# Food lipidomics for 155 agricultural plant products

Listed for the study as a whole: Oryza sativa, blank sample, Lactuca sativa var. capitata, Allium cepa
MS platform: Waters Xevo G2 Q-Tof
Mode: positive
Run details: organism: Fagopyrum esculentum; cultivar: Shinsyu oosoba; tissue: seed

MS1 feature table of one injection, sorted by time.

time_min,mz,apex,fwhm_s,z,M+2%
12.89,139.0499,1.2e3,6,-,-
12.90,495.8312,1.7e3,1,-,-
12.90,509.8492,1.2e3,2,-,-
12.90,229.1460,1.2e3,4,-,-
12.90,318.1928,6.8e2,2,-,-
12.90,225.1146,8.9e2,4,-,-
12.90,141.0904,7.4e2,2,-,-
12.91,171.1493,1.2e3,9,-,-
12.91,223.1334,7.4e2,4,-,-
12.91,155.0708,6.0e2,2,-,-
12.91,149.0186,1.1e3,3,-,-
12.91,113.0622,8.6e2,1,-,-
12.92,130.1587,7.6e2,2,-,-
12.92,194.1162,6.6e2,2,-,-
12.92,190.9591,1.5e3,12,-,-
12.92,274.1601,8.0e2,1,-,-
12.92,197.1200,6.6e2,2,-,-
12.93,213.1467,6.3e2,7,-,-
12.93,218.1371,8.8e2,2,-,-
12.93,267.1212,6.8e2,6,-,-
12.93,141.0929,6.2e2,2,-,-
12.94,245.1401,1.2e3,1,-,-
12.94,151.0988,9.9e2,4,-,-
12.94,185.1142,7.2e2,3,-,-
12.95,171.1025,1.0e3,6,1,-
12.95,193.1457,1.0e3,3,-,-
12.95,167.1081,7.1e2,2,-,-
12.95,269.1428,6.3e2,2,-,-
12.96,244.1565,6.9e2,2,-,-
12.96,141.0902,8.0e2,2,-,-
12.96,239.1244,7.4e2,2,-,-
12.96,139.0465,7.3e2,4,-,-
12.96,262.1680,6.0e2,2,-,-
12.97,237.1495,7.2e2,1,-,-
12.97,179.1096,7.5e2,7,-,-
12.97,193.1189,7.2e2,2,-,-
12.97,101.0609,6.1e2,7,-,-
12.97,171.1536,7.8e2,2,-,-
12.97,139.0795,6.3e2,2,-,-
12.98,255.1612,9.0e2,4,-,-
12.99,139.0546,6.8e2,7,-,-
12.99,211.0973,9.6e2,7,-,-
13.00,151.0988,8.8e2,2,-,-
13.00,187.0975,6.9e2,1,-,-
13.00,119.0908,6.9e2,5,-,-
13.00,123.0816,1.3e3,3,-,-
13.00,209.1179,8.4e2,5,-,-
13.00,288.1785,8.3e2,3,-,-
13.00,716.5116,7.2e2,2,-,-
13.00,105.9562,9.5e2,2,-,-
13.00,201.1132,7.7e2,9,-,-
13.00,246.1722,6.7e2,4,-,-
13.00,185.1127,6.0e2,2,-,-
13.01,213.1119,1.2e3,8,-,-
13.01,167.1085,9.3e2,2,-,-
13.01,279.1542,8.7e2,2,-,-
13.01,153.0926,9.2e2,2,-,-
13.01,213.1163,8.9e2,3,-,-
13.01,103.1137,7.0e2,2,-,-
13.02,183.1070,6.2e2,2,-,-
13.02,188.9610,1.4e3,2,-,-
13.02,225.1118,1.0e3,4,-,-
13.02,244.1560,8.1e2,3,-,-
13.02,251.1875,7.2e2,1,-,-
13.02,181.0867,6.4e2,2,-,-
13.03,139.0477,8.7e2,2,-,-
13.03,391.2851,8.0e2,2,-,-
13.03,156.0768,6.5e2,4,-,-
13.04,239.1291,7.2e2,6,-,-
13.04,267.1424,6.0e2,3,-,-
13.04,229.1406,1.4e3,3,-,-
13.04,267.1560,6.0e2,3,-,-
13.05,279.1575,8.5e2,3,-,-
13.05,149.0239,6.7e2,3,-,-
13.06,234.1349,7.5e2,3,-,-
13.06,179.1085,6.6e2,7,-,-
13.06,255.1583,8.0e2,2,-,-
13.07,272.1491,7.5e2,3,-,-
13.07,318.1926,7.2e2,4,-,-
13.07,716.5133,6.1e2,3,-,-
13.07,279.1618,8.7e2,2,-,-
13.07,243.1232,8.1e2,11,-,-
13.07,129.1067,6.8e2,2,-,-
13.07,190.9585,1.6e3,3,-,-
13.07,260.1485,9.9e2,8,-,-
13.07,187.0976,7.7e2,2,-,-
13.07,227.2013,6.2e2,1,-,-
13.07,241.1037,6.0e2,3,-,-
13.08,241.1419,7.0e2,5,-,-
13.08,253.1422,1.1e3,6,-,-
13.08,267.1511,8.6e2,2,-,-
13.08,193.1320,8.4e2,1,-,-
13.08,213.1504,6.7e2,2,-,-
13.08,185.1167,6.6e2,4,-,-
13.09,391.2807,8.5e2,5,1,-
13.09,255.1231,7.7e2,2,-,-
13.09,141.0918,7.3e2,6,-,-
13.09,195.1389,7.0e2,6,-,-
13.09,253.1475,8.9e2,4,-,-
13.09,201.1126,8.7e2,6,-,-
13.09,230.1397,8.5e2,2,-,-
13.09,244.1538,6.5e2,2,-,-
13.10,246.1681,7.9e2,7,-,-
13.10,267.1187,6.9e2,2,-,-
13.10,139.0517,8.1e2,8,-,-
13.11,185.1182,1.2e3,12,-,-
13.11,262.1669,7.0e2,2,-,-
13.11,195.0981,6.7e2,3,-,-
13.11,255.1597,1.1e3,3,-,-
13.11,156.0807,6.6e2,5,-,-
13.13,260.1527,1.1e3,4,-,-
13.13,246.1725,9.2e2,5,-,-
13.13,103.1125,6.9e2,2,-,-
13.14,201.1161,9.1e2,3,-,-
13.14,139.0757,8.2e2,4,-,-
13.14,239.1322,6.8e2,4,-,-
13.14,119.0890,1.3e3,3,-,-
13.14,167.1087,1.1e3,7,-,-
13.14,271.1518,6.3e2,6,-,-
13.14,134.1202,6.1e2,4,-,-
13.15,155.1098,1.0e3,6,-,-
13.16,103.9567,1.6e3,9,-,-
13.16,156.0760,9.5e2,3,-,-
13.16,183.1368,8.3e2,2,-,-
13.16,141.0904,8.1e2,3,-,-
13.16,251.1242,7.9e2,2,-,-
13.16,199.0949,6.1e2,3,-,-
13.16,269.1398,9.5e2,24,-,-
13.16,215.1269,8.1e2,4,-,-
13.16,129.1053,6.2e2,2,-,-
13.18,187.0987,8.4e2,9,-,-
13.19,129.1018,9.5e2,10,-,-
13.19,147.9394,8.3e2,3,-,-
13.19,199.1380,6.0e2,2,-,-
13.20,225.1156,9.1e2,5,-,-
13.20,119.0922,6.8e2,3,-,-
13.20,274.1683,6.4e2,6,-,-
13.21,245.1399,6.5e2,5,-,-
13.21,123.0829,6.5e2,4,-,-
13.21,181.0861,6.2e2,12,-,-
13.23,179.1074,8.0e2,8,-,-
13.23,134.1166,7.7e2,9,-,-
13.23,153.0940,7.0e2,6,-,-
13.24,141.0936,7.6e2,13,-,-
13.24,151.0987,6.7e2,5,-,-
13.24,251.1875,1.3e3,7,-,-
13.24,260.1488,9.6e2,5,-,-
13.24,267.1597,6.7e2,3,-,-
13.25,244.1582,8.6e2,3,-,-
13.26,225.1109,1.1e3,5,-,-
13.27,195.1375,7.1e2,7,-,-
13.27,229.1065,6.6e2,9,-,-
13.30,229.1426,1.4e3,15,-,-
13.30,255.1232,1.1e3,11,-,-
13.31,155.1064,1.2e3,6,-,-
13.31,213.1137,1.2e3,16,-,-
13.31,105.9548,9.3e2,15,-,-
13.31,193.1314,8.1e2,3,-,-
13.32,183.1024,1.6e3,27,-,-
13.32,301.1607,7.4e2,3,-,-
13.32,199.0969,6.7e2,14,-,-
13.32,209.1189,1.1e3,15,-,-
13.32,251.1902,7.9e2,4,-,-
13.33,165.0918,7.0e2,6,-,-
13.33,145.9866,6.6e2,10,-,-
13.34,190.9603,1.1e3,8,-,-
13.34,271.1535,8.6e2,10,-,-
13.35,267.1581,7.4e2,4,-,-
13.36,246.1696,1.3e3,7,-,-
13.36,253.1439,1.2e3,15,-,-
13.36,239.1281,9.5e2,12,-,-
13.36,185.1222,7.3e2,3,-,-
13.37,225.1082,7.5e2,6,-,-
13.37,257.1413,6.3e2,5,-,-
13.38,155.1092,1.4e3,11,-,-
13.38,197.1182,1.1e3,9,-,-
13.38,229.1471,1.1e3,7,-,-
13.39,188.9587,1.7e3,46,-,-
13.39,255.1603,9.0e2,6,-,-
13.39,212.1380,6.6e2,3,-,-
13.39,111.0820,6.5e2,4,-,-
13.39,141.0909,6.0e2,5,-,-
13.40,241.1449,9.4e2,2,-,-
13.40,139.0519,9.4e2,4,-,-
13.40,139.0750,7.0e2,4,-,-
13.40,195.0991,7.0e2,7,-,-
13.40,190.9567,1.2e3,2,-,-
13.40,187.0984,8.3e2,7,-,-
13.41,113.0622,6.7e2,4,-,-
13.42,115.0774,8.8e2,14,-,-
13.42,185.1144,7.5e2,3,-,-
13.42,141.0944,7.0e2,2,-,-
13.42,229.1069,7.3e2,4,-,-
13.42,137.0978,7.5e2,5,-,-
13.42,245.1380,7.1e2,3,-,-
13.42,101.0608,6.7e2,6,-,-
13.43,171.1062,1.3e3,2,-,-
13.43,186.0419,7.2e2,2,-,-
13.43,225.1106,9.7e2,3,-,-
13.43,209.1132,6.8e2,2,-,-
13.43,129.0986,6.7e2,3,-,-
13.44,258.1688,6.3e2,2,-,-
13.44,109.1026,6.0e2,1,-,-
13.44,269.1748,9.6e2,4,-,-
13.44,213.1495,7.1e2,14,-,-
13.44,251.1910,6.3e2,3,-,-
13.45,211.0941,1.3e3,2,-,-
13.45,157.0833,7.2e2,2,-,-
13.45,145.9848,6.9e2,5,-,-
13.45,190.9564,1.3e3,9,-,-
13.45,171.1521,7.1e2,2,-,-
13.46,209.1179,1.2e3,2,-,-
13.46,274.1661,8.4e2,9,-,-
13.46,213.1139,1.5e3,11,1,-
13.46,111.0798,1.1e3,2,-,-
13.47,288.1813,9.4e2,4,-,-
13.47,199.0963,8.6e2,3,-,-
13.47,185.1186,7.8e2,3,-,-
13.47,274.1517,7.2e2,2,-,-
13.47,232.1110,6.7e2,2,-,-
13.47,125.0597,6.6e2,1,-,-
13.47,267.1216,7.3e2,2,-,-
13.48,170.1292,1.5e3,21,-,-
13.48,151.0975,7.4e2,8,-,-
13.48,246.1680,1.3e3,2,-,-
13.48,260.1477,1.1e3,4,-,-
13.48,167.1056,1.0e3,2,-,-
13.48,139.0509,8.2e2,3,-,-
13.48,121.1013,6.6e2,2,-,-
13.48,129.1023,6.2e2,3,-,-
13.49,167.1076,1.1e3,15,-,-
13.49,228.1934,8.6e2,2,-,-
13.49,262.1647,8.3e2,9,-,-
13.49,241.1395,1.1e3,2,-,-
13.49,253.1406,7.2e2,2,-,-
13.49,279.1593,6.1e2,5,-,-
13.50,243.1252,8.0e2,4,-,-
13.50,185.0844,7.6e2,2,-,-
13.50,115.0758,7.1e2,4,-,-
13.51,239.1255,1.2e3,2,-,-
13.51,225.1079,1.0e3,3,-,-
13.51,253.1730,6.3e2,2,-,-
13.51,269.1413,7.8e2,2,-,-
13.51,318.1916,6.6e2,6,-,-
13.51,165.0922,6.2e2,21,-,-
13.51,245.1374,9.7e2,3,-,-
13.51,137.1007,6.2e2,2,-,-
13.52,304.1752,1.1e3,2,-,-
13.52,227.0935,6.0e2,2,-,-
13.52,171.1036,8.9e2,8,-,-
13.52,139.0763,8.4e2,1,-,-
13.52,217.1076,6.1e2,2,-,-
13.53,171.1480,1.4e3,6,-,-
13.53,274.1652,1.2e3,3,-,-
13.53,155.1070,1.1e3,9,-,-
13.53,251.1323,8.6e2,3,-,-
13.54,139.0527,9.9e2,1,-,-
13.54,223.1372,7.2e2,2,-,-
13.54,269.1350,6.8e2,4,-,-
13.54,229.1446,1.4e3,6,-,-
13.54,267.1511,1.3e3,2,-,-
13.54,141.0916,8.1e2,9,-,-
13.54,195.1006,7.1e2,3,-,-
13.54,260.1465,1.3e3,2,-,-
13.54,228.1948,1.1e3,2,-,-
13.54,201.1120,8.5e2,4,-,-
13.54,248.1639,8.0e2,2,-,-
13.54,119.0854,7.7e2,3,-,-
13.54,130.1601,6.6e2,4,-,-
13.54,204.1263,6.4e2,1,-,-
13.55,153.0919,8.5e2,6,-,-
13.55,193.1220,6.7e2,2,-,-
13.55,271.1524,6.1e2,2,-,-
13.56,171.1534,1.3e3,1,-,-
13.56,290.1627,6.0e2,4,-,-
13.56,241.1443,1.0e3,5,-,-
13.56,215.1270,7.7e2,4,-,-
13.56,245.1439,7.6e2,2,-,-
13.56,187.0955,7.3e2,2,-,-
13.57,193.1259,1.1e3,2,-,-
13.57,257.1403,7.2e2,3,-,-
13.57,269.1387,7.2e2,4,-,-
13.57,271.1555,7.4e2,4,-,-
13.58,123.0844,1.3e3,2,-,-
13.58,139.0494,1.1e3,5,-,-
13.58,246.1682,7.3e2,4,-,-
13.58,179.1127,8.9e2,3,-,-
13.58,223.1319,6.5e2,5,-,-
13.58,239.1238,6.4e2,2,-,-
13.58,243.1235,6.1e2,3,-,-
13.59,244.1551,9.3e2,15,-,-
13.59,311.1871,7.6e2,2,-,-
13.59,237.1485,7.0e2,2,-,-
13.59,239.1668,6.4e2,1,-,-
13.60,209.1174,1.1e3,12,-,-
13.60,181.0804,9.0e2,1,-,-
13.60,195.1024,6.5e2,3,-,-
13.60,215.1634,5.9e2,2,-,-
13.60,225.1148,9.7e2,3,-,-
13.60,255.1974,6.8e2,3,-,-
13.60,213.1492,1.1e3,4,-,-
13.60,129.1017,6.9e2,5,-,-
13.60,193.1225,6.5e2,2,-,-
13.61,239.1309,1.0e3,4,-,-
13.61,127.0776,7.2e2,6,-,-
13.61,251.1855,9.6e2,3,-,-
13.61,211.0982,9.6e2,14,-,-
13.61,253.1427,8.5e2,4,-,-
13.61,197.1529,8.5e2,2,-,-
13.61,267.1261,7.5e2,4,-,-
13.61,237.1138,6.0e2,2,-,-
13.62,288.1814,1.6e3,2,-,-
13.62,245.1403,7.7e2,5,-,-
13.62,201.1108,6.5e2,4,-,-
13.62,257.1370,6.4e2,2,-,-
13.62,190.9600,1.1e3,2,-,-
13.62,185.1173,1.0e3,5,-,-
13.62,171.1031,9.8e2,5,-,-
13.62,193.1189,7.6e2,2,-,-
13.63,255.1597,1.3e3,13,-,-
13.63,228.1969,1.2e3,5,-,-
13.63,288.1776,6.8e2,2,-,-
13.63,391.2810,6.3e2,3,-,-
13.63,269.1741,6.2e2,4,-,-
13.63,141.0921,1.2e3,8,-,-
13.63,145.9883,6.1e2,1,-,-
13.63,139.0516,1.4e3,3,-,-
13.63,195.1394,8.1e2,4,-,-
13.63,241.1093,6.3e2,3,-,-
13.63,235.1365,6.2e2,2,-,-
13.64,170.1287,1.1e3,3,-,-
13.65,227.1923,7.1e2,1,-,-
13.66,109.1010,6.5e2,1,-,-
13.66,269.1340,1.1e3,3,-,-
13.66,304.1770,6.8e2,3,-,-
13.66,170.1260,9.8e2,2,-,-
13.66,318.1852,7.0e2,2,-,-
13.67,227.1697,6.2e2,3,-,-
13.67,288.1834,1.1e3,10,-,-
13.67,253.1473,9.5e2,2,-,-
13.67,111.0811,7.2e2,2,-,-
13.67,225.1517,6.9e2,2,-,-
13.67,181.1239,6.5e2,3,-,-
13.68,246.1713,1.0e3,11,-,-
13.68,262.1642,9.5e2,10,-,-
13.68,170.1317,1.6e3,2,1,-
13.68,153.0909,1.4e3,2,-,-
13.68,228.1929,1.1e3,1,-,-
13.68,171.0999,9.9e2,2,-,-
13.68,115.0768,8.2e2,10,-,-
13.68,195.1026,7.2e2,6,-,-
13.69,157.0834,1.0e3,3,-,-
13.69,134.1160,7.8e2,2,-,-
13.69,229.1047,8.3e2,1,-,-
13.69,145.9836,6.2e2,2,-,-
13.70,167.1108,1.1e3,2,-,-
13.70,185.1202,8.3e2,6,-,-
13.70,190.9481,6.8e2,2,-,-
13.70,260.1493,1.2e3,8,-,-
13.70,269.1364,1.2e3,2,-,-
13.70,185.0841,7.6e2,5,-,-
13.70,267.1455,6.2e2,3,-,-
13.71,274.1662,7.8e2,4,-,-
13.71,255.1225,7.0e2,4,-,-
13.71,129.1046,6.4e2,4,-,-
13.71,185.1180,1.3e3,12,-,-
13.71,255.1584,1.1e3,5,-,-
13.71,318.1923,8.0e2,5,-,-
13.71,230.1452,6.5e2,3,-,-
13.71,139.1110,6.2e2,3,-,-
13.72,225.1130,1.1e3,10,-,-
13.72,153.0930,9.8e2,4,-,-
13.72,187.0984,9.1e2,7,-,-
13.72,119.0934,6.7e2,2,-,-
13.72,169.1261,6.4e2,2,-,-
13.72,257.1324,6.2e2,2,-,-
13.72,171.1400,6.1e2,3,-,-
13.72,244.1562,1.2e3,3,-,-
13.72,199.1345,6.5e2,1,-,-
13.72,304.1723,6.1e2,2,-,-
13.73,269.1710,9.2e2,4,-,-
13.73,244.1496,7.4e2,2,-,-
13.73,243.1236,7.3e2,4,-,-
13.73,237.1090,6.0e2,1,-,-
13.73,197.1571,6.6e2,5,-,-
13.74,228.1932,1.0e3,3,-,-
13.74,273.1644,7.2e2,2,-,-
13.74,253.1762,6.0e2,5,-,-
13.74,170.1295,1.7e3,8,-,-
13.74,195.1377,8.8e2,3,-,-
13.74,253.1404,8.8e2,2,-,-
13.74,255.1545,7.5e2,2,-,-
13.74,274.1517,7.2e2,3,-,-
13.76,201.1138,1.3e3,8,-,-
13.76,245.1368,6.6e2,3,-,-
13.76,274.1680,7.6e2,2,-,-
13.76,211.1714,7.3e2,2,-,-
13.76,199.0974,6.9e2,9,-,-
13.77,101.0623,7.2e2,3,-,-
13.77,241.1408,6.5e2,3,-,-
